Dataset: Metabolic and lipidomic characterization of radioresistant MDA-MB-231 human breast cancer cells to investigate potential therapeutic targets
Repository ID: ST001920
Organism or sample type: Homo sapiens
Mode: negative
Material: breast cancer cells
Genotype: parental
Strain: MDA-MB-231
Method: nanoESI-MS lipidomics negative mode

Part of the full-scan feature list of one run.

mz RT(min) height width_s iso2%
588.2 0.21 4.8e3 5 -
598.0 0.21 3.0e3 16 -
1014.5 0.21 2.4e3 9 -
507.0 0.21 2.3e3 3 -
775.8 0.21 2.2e3 1 -
608.2 0.21 5.7e3 8 -
637.9 0.21 2.2e3 4 -
747.6 0.21 5.2e3 5 -
790.4 0.21 3.9e3 14 -
861.6 0.21 3.0e3 2 -
533.1 0.21 2.7e3 11 -
549.8 0.21 2.5e3 3 -
750.6 0.21 2.4e3 7 -
1063.7 0.21 2.3e3 4 -
587.5 0.21 5.3e3 1 -
607.0 0.21 5.3e3 10 -
576.0 0.21 5.1e3 5 -
609.5 0.21 4.9e3 5 -
861.6 0.21 4.1e3 3 -
551.2 0.21 3.6e3 9 -
598.2 0.21 3.2e3 11 -
551.8 0.21 3.1e3 1 -
792.5 0.21 2.3e3 5 -
749.6 0.22 2.8e3 2 -
599.2 0.22 2.4e3 7 -
614.5 0.22 2.8e3 3 -
837.4 0.22 2.4e3 5 -
1036.8 0.22 2.3e3 3 -
761.5 0.22 4.9e3 12 -
534.2 0.22 3.9e3 6 -
615.5 0.22 3.8e3 5 -
567.6 0.22 3.1e3 2 -
810.2 0.22 2.4e3 1 -
619.3 0.22 2.2e3 10 -
638.9 0.22 2.2e3 3 -
509.1 0.22 5.7e3 5 -
864.6 0.22 3.5e3 6 -
776.6 0.22 2.7e3 3 -
642.2 0.22 2.3e3 4 -
819.3 0.22 2.1e3 2 -
